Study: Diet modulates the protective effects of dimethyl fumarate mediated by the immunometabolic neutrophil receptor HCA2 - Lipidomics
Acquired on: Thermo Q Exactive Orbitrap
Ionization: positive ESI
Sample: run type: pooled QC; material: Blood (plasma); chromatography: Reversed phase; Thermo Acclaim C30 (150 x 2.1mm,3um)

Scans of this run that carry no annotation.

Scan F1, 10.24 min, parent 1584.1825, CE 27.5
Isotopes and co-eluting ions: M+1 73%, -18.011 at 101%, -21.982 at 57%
#m/z	intensité
146.9823	9.39
184.0739	100.00
185.0772	8.21
232.6453	2.35
259.3229	3.03
585.3480	3.90
589.5742	3.16
611.5042	4.76
623.5016	23.71
624.5094	5.38
747.5059	6.94
773.5226	4.70
806.5648	7.67
1476.9702	3.97

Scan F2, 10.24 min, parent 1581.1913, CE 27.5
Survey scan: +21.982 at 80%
#m/z	intensité
125.0002	2.74
146.9813	4.82
162.7740	2.47
184.0738	100.00
185.0771	9.48
226.2438	2.56
295.3639	2.80
299.9895	3.29
518.5956	4.05
528.6838	3.32
532.2286	4.24
623.5023	4.48
813.6114	4.13
1328.2496	4.16

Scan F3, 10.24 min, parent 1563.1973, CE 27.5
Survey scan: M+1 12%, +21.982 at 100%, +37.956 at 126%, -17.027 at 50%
#m/z	intensité
146.9818	9.18
149.4482	3.36
163.9519	3.48
184.0738	100.00
411.2154	5.10
471.2058	5.63
623.5094	6.74
681.5391	5.76
863.6213	6.24
902.9946	5.78

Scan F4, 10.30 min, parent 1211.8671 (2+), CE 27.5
#m/z	intensité
182.9218	11.06
186.2349	12.13
229.2635	13.35
247.4723	11.44
599.5082	19.45
623.4994	100.00
624.5090	23.69
649.5231	43.90
650.5276	31.13
673.5221	21.42
747.4932	33.76
773.5209	35.55
806.5712	70.85
1417.5359	22.58

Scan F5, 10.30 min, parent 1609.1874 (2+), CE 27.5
#m/z	intensité
242.3181	23.93
297.7129	26.61
307.5020	22.22
592.5311	33.96
611.5295	30.76
623.5030	97.85
624.5095	33.59
673.5202	100.00
797.5117	77.00
806.5755	71.00
856.5801	66.94
1107.4896	32.74
1228.2488	34.84
1745.5587	35.62

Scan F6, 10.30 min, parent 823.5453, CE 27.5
#m/z	intensité
86.0968	8.75
91.9508	3.60
162.9554	5.20
184.0739	100.00
185.0775	13.16

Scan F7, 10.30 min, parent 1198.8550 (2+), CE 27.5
#m/z	intensité
165.9301	12.22
166.9145	12.21
189.8751	12.21
266.5649	14.51
384.7046	17.70
494.5390	18.84
623.5017	100.00
624.5089	37.74
673.5234	28.44
747.4932	77.83
748.5041	22.97
806.5698	59.23
1260.8492	23.94
1478.9110	21.72

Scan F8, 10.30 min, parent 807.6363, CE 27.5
#m/z	intensité
86.0967	47.66
87.1000	6.16
91.9509	5.39
146.9822	93.46
147.9857	4.97
184.0739	52.54
185.0775	2.82
313.2737	9.47
314.2763	6.41
491.2542	2.80
602.5239	11.28
623.5012	15.58
624.5061	100.00
748.4967	14.32

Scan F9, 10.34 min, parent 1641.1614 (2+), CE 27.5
#m/z	intensité
623.5026	64.45
624.5058	37.62
651.5357	10.21
673.5184	100.00
674.5224	62.45
747.4962	38.65
748.4953	20.19
756.5538	9.14
797.5107	54.74
798.5125	34.57
806.5703	46.95
807.5718	32.79
856.5839	50.98
857.5887	35.23

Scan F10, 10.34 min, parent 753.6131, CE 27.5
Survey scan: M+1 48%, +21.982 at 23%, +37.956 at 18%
#m/z	intensité
86.0966	7.72
146.9822	3.69
184.0739	100.00
570.5239	15.38
694.5169	4.27

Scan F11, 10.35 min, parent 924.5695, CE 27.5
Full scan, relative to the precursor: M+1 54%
#m/z	intensité
71.0733	2.27
86.0966	27.12
91.9495	8.29
91.9558	2.07
146.9821	41.60
469.2664	2.19
513.2413	2.89
651.5387	11.00
673.4021	2.70
673.5182	100.00
673.6387	2.39
797.5128	31.05
856.5851	12.13

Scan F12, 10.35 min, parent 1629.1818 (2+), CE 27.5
#m/z	intensité
612.5030	14.53
623.5015	25.32
649.5217	22.86
650.5264	12.15
673.5187	100.00
674.5200	54.74
735.4949	15.00
794.5959	22.51
795.5967	16.22
797.5127	48.95
798.5184	25.10
832.5825	12.18
856.5887	47.97
857.5878	39.04

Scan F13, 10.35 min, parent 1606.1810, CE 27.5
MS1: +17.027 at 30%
#m/z	intensité
125.0001	3.48
146.9826	2.66
184.0738	100.00
184.0990	2.96
185.0780	6.09
234.5464	2.47
605.5910	2.70
673.5194	5.66
674.5220	3.97
968.7248	3.42
1357.8937	3.51
1465.4574	3.30

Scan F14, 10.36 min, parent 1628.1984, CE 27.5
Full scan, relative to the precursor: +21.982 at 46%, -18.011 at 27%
#m/z	intensité
125.0000	3.89
146.9820	13.90
184.0739	100.00
236.6106	3.85
611.5045	9.30
623.5043	3.95
649.5223	6.65
651.5342	7.03
673.5182	28.64
674.5222	4.52
735.5012	3.71
797.5087	14.77
856.5842	10.56
1242.9445	3.77

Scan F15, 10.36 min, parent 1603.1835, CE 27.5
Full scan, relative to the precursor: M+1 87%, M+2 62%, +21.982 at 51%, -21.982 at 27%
#m/z	intensité
146.9825	8.23
184.0738	100.00
185.0775	6.35
278.0088	3.57
364.2140	4.53
410.3153	3.92
445.2321	3.98
623.5075	5.19
673.5220	10.53
674.5176	6.61
778.8356	4.56
797.5195	8.08
798.5189	4.94
1216.9755	4.38

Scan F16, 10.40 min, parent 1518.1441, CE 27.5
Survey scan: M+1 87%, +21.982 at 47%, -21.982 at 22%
#m/z	intensité
125.0003	2.80
146.9823	4.57
184.0738	100.00
970.2222	2.07

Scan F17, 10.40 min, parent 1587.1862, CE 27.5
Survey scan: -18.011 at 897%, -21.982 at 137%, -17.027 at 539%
#m/z	intensité
146.9816	23.19
184.0738	100.00
332.2014	6.47
350.8102	6.53
528.5117	8.39
538.7418	7.79
570.5247	53.12
673.5180	39.65
694.5208	38.87
704.1147	8.59
753.5851	12.23
797.5104	14.00
889.0815	9.20
972.5966	8.11

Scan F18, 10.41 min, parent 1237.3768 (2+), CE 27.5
#m/z	intensité
599.5034	16.83
600.5099	9.93
651.5362	8.45
652.5432	12.99
673.5185	100.00
674.5205	48.17
675.5242	9.00
723.4937	13.28
782.5697	16.11
783.5725	10.18
797.5079	43.77
798.5187	21.56
856.5873	24.24
857.5902	18.54

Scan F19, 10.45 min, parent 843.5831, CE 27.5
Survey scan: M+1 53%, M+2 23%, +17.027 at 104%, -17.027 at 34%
#m/z	intensité
61.9389	16.58
91.9485	100.00
91.9549	71.24
146.9824	42.11
320.8492	24.44
457.9659	20.17
540.2390	23.14
649.5545	25.44
727.0753	21.29

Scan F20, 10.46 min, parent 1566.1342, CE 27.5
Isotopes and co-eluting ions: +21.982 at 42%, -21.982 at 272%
#m/z	intensité
146.9823	60.60
184.0738	100.00
573.4852	13.60
577.5212	15.54
599.5053	45.02
623.5023	35.57
649.5188	25.44
673.5193	11.52
697.4828	15.44
723.4967	24.43
747.4959	19.96
756.5576	18.76
782.5651	25.29
806.5730	15.91

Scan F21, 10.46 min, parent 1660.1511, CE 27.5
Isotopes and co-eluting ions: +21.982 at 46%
#m/z	intensité
146.9820	13.90
184.0738	100.00
224.1817	3.04
227.2285	2.82
261.1257	3.24
512.8303	4.72
599.5015	8.78
649.5151	7.84
673.5197	6.91
717.2480	4.22
723.5020	4.24
756.5627	4.00
832.5823	4.56
1566.8673	4.99

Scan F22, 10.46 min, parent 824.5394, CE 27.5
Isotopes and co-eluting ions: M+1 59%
#m/z	intensité
83.0858	3.49
86.0966	16.30
91.9502	21.88
146.9822	65.82
149.8853	3.74
184.0739	100.00
185.0774	11.03
186.0783	3.91
203.8688	3.47
348.3126	3.26
551.5029	15.06
573.4860	30.08
697.4745	13.43
756.5497	13.31

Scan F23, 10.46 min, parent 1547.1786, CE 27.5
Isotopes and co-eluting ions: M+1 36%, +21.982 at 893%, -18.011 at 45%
#m/z	intensité
146.9818	3.13
184.0738	100.00
184.0980	2.06
185.0772	9.25
599.5062	2.78
723.4975	4.14
802.5621	2.20
845.2546	2.34
907.9587	2.36

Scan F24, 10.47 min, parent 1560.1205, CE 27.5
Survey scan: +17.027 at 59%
#m/z	intensité
125.0001	3.20
131.4372	3.24
146.9813	9.79
151.6812	3.09
184.0739	100.00
185.0765	7.37
194.2910	2.99
279.8642	4.28
283.2356	3.64
286.2657	3.79
599.4993	5.43
650.5529	4.52
883.6169	5.10
1048.1479	6.34

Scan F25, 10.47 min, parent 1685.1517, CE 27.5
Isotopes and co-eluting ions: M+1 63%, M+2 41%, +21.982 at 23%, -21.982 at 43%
#m/z	intensité
146.9817	74.32
277.8590	24.29
424.7135	25.51
525.7189	32.64
577.5229	31.57
599.5031	78.56
673.5212	100.00
674.5204	77.69
723.4933	38.43
724.4946	30.76
782.5711	56.74
797.5144	56.88
856.5795	53.17
857.5926	47.19

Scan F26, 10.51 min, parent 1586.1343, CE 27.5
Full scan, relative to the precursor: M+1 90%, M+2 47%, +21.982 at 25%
#m/z	intensité
124.9994	2.98
146.9818	3.29
184.0739	100.00
577.5231	2.38
599.5056	3.13
760.5904	3.45
782.5750	2.14

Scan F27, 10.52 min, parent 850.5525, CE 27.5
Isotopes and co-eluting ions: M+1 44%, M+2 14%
#m/z	intensité
86.0967	31.74
91.9469	7.04
91.9532	21.68
95.0856	4.52
146.9821	100.00
184.0739	9.42
222.0144	4.56
468.8600	3.22
577.5226	25.00
592.5556	3.45
599.5035	69.19
612.4719	3.78
723.4937	33.03
782.5695	27.05

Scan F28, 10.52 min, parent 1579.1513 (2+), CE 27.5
#m/z	intensité
577.5217	29.76
599.5026	72.07
600.5079	27.29
673.5173	37.01
674.5312	20.19
723.4949	72.95
724.5013	31.71
760.5756	7.34
782.5677	100.00
783.5704	41.24
797.5133	21.00
798.5258	7.50
856.5867	24.38
857.5906	12.12

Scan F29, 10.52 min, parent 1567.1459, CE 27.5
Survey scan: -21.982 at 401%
#m/z	intensité
146.9819	99.90
184.0741	100.00
577.5235	30.37
599.5019	77.20
600.5104	34.79
623.5056	19.53
649.5250	33.64
673.5196	19.31
697.4811	15.48
723.5018	61.18
724.4957	20.64
782.5725	54.20
783.5750	21.88
855.3903	16.03

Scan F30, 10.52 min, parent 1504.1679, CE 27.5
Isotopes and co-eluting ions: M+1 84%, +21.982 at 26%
#m/z	intensité
125.0004	2.39
184.0739	100.00
744.5839	2.57

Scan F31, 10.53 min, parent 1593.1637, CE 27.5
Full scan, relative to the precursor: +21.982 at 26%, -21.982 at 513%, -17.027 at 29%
#m/z	intensité
146.9823	45.12
184.0739	100.00
321.6888	5.48
411.0416	6.51
577.5248	12.04
599.5054	28.86
600.5016	14.42
649.5197	23.58
650.5191	9.92
723.4976	22.40
782.5774	20.86
900.4771	8.78
1502.6604	8.53

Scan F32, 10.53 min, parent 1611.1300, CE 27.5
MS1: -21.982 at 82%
#m/z	intensité
146.9822	100.00
184.0737	39.23
230.9313	9.31
240.2451	10.84
262.4786	12.39
577.5219	23.52
599.5023	96.24
600.5049	58.94
723.4955	85.21
724.5015	38.57
751.3591	14.22
782.5692	79.69
783.5654	59.03
950.8230	16.64

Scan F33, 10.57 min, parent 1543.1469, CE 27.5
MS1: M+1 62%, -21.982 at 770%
#m/z	intensité
146.9821	100.00
184.0738	7.59
198.0895	9.76
467.2544	5.79
577.5207	29.59
578.5239	14.23
599.5025	82.91
600.5058	44.65
723.4951	48.56
724.4984	29.61
782.5688	44.29
783.5721	30.13

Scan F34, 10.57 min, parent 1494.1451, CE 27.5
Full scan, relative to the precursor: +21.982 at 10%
#m/z	intensité
125.0002	3.19
184.0739	100.00
734.5715	2.18
760.5875	2.42

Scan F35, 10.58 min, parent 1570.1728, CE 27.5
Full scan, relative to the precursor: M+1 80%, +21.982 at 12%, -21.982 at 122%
#m/z	intensité
124.9999	2.76
146.9822	5.96
184.0738	100.00
198.0900	2.91
599.5084	2.85
600.5064	2.11
626.5256	2.54
760.5960	2.12
810.6051	2.30

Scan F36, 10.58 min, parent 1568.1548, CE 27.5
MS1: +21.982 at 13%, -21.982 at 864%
#m/z	intensité
146.9822	71.53
184.0739	100.00
198.0898	13.88
577.5261	19.12
599.5020	71.00
600.5082	10.24
603.5406	20.96
625.5197	47.88
649.5120	8.94
673.5280	6.41
723.4963	39.72
749.5123	28.93
782.5693	44.95
808.5819	33.35

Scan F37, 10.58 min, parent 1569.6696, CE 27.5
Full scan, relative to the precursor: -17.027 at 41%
#m/z	intensité
146.9822	30.40
184.0738	100.00
198.0908	5.57
577.5250	7.45
599.5016	19.13
600.5087	11.70
625.5190	14.58
626.5236	12.09
723.4944	11.59
724.5021	7.23
749.5134	7.64
782.5676	11.07
783.5755	8.06
808.5887	7.28

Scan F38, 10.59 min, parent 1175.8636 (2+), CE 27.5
#m/z	intensité
577.5220	29.27
578.5292	12.43
599.5052	100.00
600.5078	16.64
603.5322	18.38
625.5158	54.88
723.4950	63.96
724.5007	28.91
749.5161	31.81
750.5214	12.51
782.5685	78.66
783.5724	25.17
808.5873	48.00
809.5881	16.50

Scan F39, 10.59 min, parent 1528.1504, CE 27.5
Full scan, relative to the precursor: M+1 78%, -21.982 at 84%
#m/z	intensité
124.6241	3.84
135.0095	3.82
135.2343	3.63
139.1574	3.96
146.9818	4.04
175.7408	3.63
184.0738	100.00
211.0936	3.68
226.4054	3.94
384.2376	3.93
519.2275	4.61
1001.2029	4.64
1052.6726	5.31
1444.2057	4.62

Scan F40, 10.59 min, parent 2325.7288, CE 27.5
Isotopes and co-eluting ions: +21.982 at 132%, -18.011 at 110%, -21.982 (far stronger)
#m/z	intensité
184.0736	100.00
198.0897	16.81
228.7401	9.84
384.5239	11.17
460.7939	11.82
494.2883	11.05
577.5190	27.98
599.4995	69.29
600.5144	22.08
723.4973	57.13
724.4955	23.07
747.4664	12.19
782.5675	87.74
783.5751	39.06

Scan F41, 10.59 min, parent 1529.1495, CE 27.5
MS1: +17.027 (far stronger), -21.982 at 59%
#m/z	intensité
115.4702	5.03
128.8397	3.49
130.2735	3.27
146.9823	20.65
156.5787	3.72
184.0736	100.00
185.0776	7.40
227.6927	4.63
251.5460	4.07
290.2287	3.99
599.5004	12.95
696.9041	4.36
723.4849	10.25
782.5555	7.70

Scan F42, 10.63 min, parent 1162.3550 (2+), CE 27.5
#m/z	intensité
198.0899	4.13
467.2545	4.85
526.3278	2.06
577.5205	32.52
578.5231	9.04
599.5024	100.00
600.5057	26.90
723.4952	72.22
724.4982	24.38
782.5685	91.70
783.5709	30.35

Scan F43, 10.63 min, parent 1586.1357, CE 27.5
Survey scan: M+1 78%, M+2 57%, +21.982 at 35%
#m/z	intensité
124.9999	2.84
146.9819	6.72
184.0738	100.00
185.0774	5.80
403.7087	3.02
520.5602	3.14
599.5034	6.18
604.1758	3.18
758.6212	3.80
772.5634	3.53

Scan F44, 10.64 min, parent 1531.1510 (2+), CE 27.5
#m/z	intensité
478.3310	7.82
504.3462	19.30
577.5188	20.47
599.5026	64.60
600.5057	10.23
723.4949	64.84
724.4984	16.70
760.5865	38.79
761.5887	10.45
782.5683	100.00
783.5714	24.34
1520.1479	7.04
1521.1821	4.26
1531.1692	6.87

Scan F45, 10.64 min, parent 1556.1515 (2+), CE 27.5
#m/z	intensité
577.5237	18.81
578.5277	8.15
599.5020	71.24
600.5051	31.05
625.5175	31.10
626.5195	12.05
723.4955	60.11
724.4979	26.42
749.5126	18.58
750.5184	7.68
782.5683	100.00
783.5724	46.97
808.5844	28.83
809.5850	19.12

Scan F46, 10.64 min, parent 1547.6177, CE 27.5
#m/z	intensité
125.0002	2.60
184.0738	100.00
185.0773	6.43

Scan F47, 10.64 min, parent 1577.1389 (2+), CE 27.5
#m/z	intensité
500.7073	5.15
577.5218	18.04
578.5278	7.53
599.5045	62.01
600.5060	23.78
723.4944	55.08
723.6077	5.43
724.5005	28.71
782.5696	100.00
782.7037	8.03
783.5701	55.52
784.5788	6.09
1446.8466	5.73
1542.1493	8.92

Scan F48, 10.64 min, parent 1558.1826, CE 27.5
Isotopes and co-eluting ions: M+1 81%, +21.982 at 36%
#m/z	intensité
146.9820	13.28
162.9557	3.37
184.0737	100.00
198.0901	2.80
577.5227	3.57
599.5009	9.63
600.5054	6.30
601.5072	2.78
625.5156	3.75
723.4987	3.52
739.4673	3.51
782.5682	4.63
783.5779	3.81
1135.9657	2.81

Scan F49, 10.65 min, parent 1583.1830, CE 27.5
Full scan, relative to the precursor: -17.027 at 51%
#m/z	intensité
146.9820	11.81
184.0740	100.00
185.0772	6.55
194.3597	3.66
198.0882	6.46
213.0952	3.99
347.2301	4.57
451.5097	4.50
499.5951	5.82
511.3565	5.16
537.7592	5.05
599.5041	7.02
723.4933	8.73
1232.2455	6.23

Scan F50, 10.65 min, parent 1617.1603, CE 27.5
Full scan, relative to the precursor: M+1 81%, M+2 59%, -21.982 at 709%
#m/z	intensité
146.9816	100.00
184.0734	29.71
316.1826	24.94
577.5187	50.24
599.5062	62.79
661.1480	31.10
673.5209	79.88
674.5245	96.97
723.4976	52.64
783.5826	39.62
797.5126	43.24
798.5140	54.30
975.2525	37.04
1221.5476	37.82

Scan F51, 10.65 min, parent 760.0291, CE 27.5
#m/z	intensité
86.0965	4.35
184.0735	100.00

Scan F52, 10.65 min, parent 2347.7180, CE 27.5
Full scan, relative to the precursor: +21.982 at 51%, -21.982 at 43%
#m/z	intensité
184.0743	54.39
198.0895	12.68
442.2889	11.49
577.5259	19.90
599.5034	100.00
600.5048	31.57
669.0387	11.12
723.4958	54.10
724.5020	22.74
782.5695	65.58
783.5722	30.40
820.0741	11.38
1494.0806	13.45
2111.8796	14.66

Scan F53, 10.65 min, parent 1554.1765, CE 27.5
#m/z	intensité
115.5748	4.24
146.9821	12.27
169.8237	5.33
177.0458	6.68
184.0739	100.00
193.6277	6.45
206.1393	7.00
278.3719	6.77
334.3315	7.97
513.3118	7.57
525.4485	7.95
599.5087	20.76
723.4978	12.15
871.7457	8.92

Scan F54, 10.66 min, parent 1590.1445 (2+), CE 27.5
#m/z	intensité
352.1068	8.12
577.5203	20.23
578.5225	11.75
599.5020	59.81
600.5090	19.59
625.5166	18.68
723.4933	50.39
724.5014	19.20
749.5132	22.36
750.5229	16.82
782.5706	100.00
783.5762	34.89
808.5853	22.35
809.5969	11.82

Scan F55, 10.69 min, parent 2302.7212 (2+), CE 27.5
#m/z	intensité
577.5210	13.67
578.5193	2.11
599.5026	48.51
600.5046	10.36
723.4962	51.22
724.4969	11.87
774.6033	4.41
782.5692	100.00
783.5721	24.55
1542.1519	11.72
1543.1555	6.17

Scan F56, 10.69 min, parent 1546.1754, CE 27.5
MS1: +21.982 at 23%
#m/z	intensité
125.0001	2.59
184.0738	100.00
760.5872	2.55
786.6019	3.02

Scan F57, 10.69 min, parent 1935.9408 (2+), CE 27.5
#m/z	intensité
577.5210	14.09
578.5266	4.41
599.5026	51.03
600.5062	14.12
625.5169	14.64
723.4957	54.74
724.4988	15.05
749.5127	13.48
782.5691	100.00
783.5726	28.56
808.5837	22.84
809.5894	6.58
1542.1567	5.96
1543.1617	4.97

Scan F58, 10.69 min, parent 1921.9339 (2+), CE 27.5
#m/z	intensité
467.2543	2.85
577.5211	16.71
578.5256	3.93
599.5024	57.03
600.5067	14.94
723.4957	57.03
724.4987	14.55
774.6046	3.40
782.5688	100.00
783.5724	31.18
784.5807	3.18
1542.1500	7.17
1543.1521	5.38

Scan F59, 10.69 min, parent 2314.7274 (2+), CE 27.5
#m/z	intensité
577.5182	10.19
599.5029	44.36
600.5062	9.52
625.5144	10.76
723.4952	52.29
724.4999	13.38
749.5139	10.09
782.5690	100.00
783.5726	27.03
808.5848	19.93
809.5900	4.68
1542.1672	9.13
1543.1552	5.86
1568.1637	4.90

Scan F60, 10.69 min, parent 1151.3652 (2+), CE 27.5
#m/z	intensité
184.0738	100.00
271.3604	7.14
343.0636	8.07
350.4804	6.81
417.2440	7.68
481.5207	7.67
507.4425	13.33
581.1354	8.50
599.5071	23.38
600.5079	11.75
648.2311	8.70
723.4958	26.76
782.5703	16.98
1478.5396	10.66
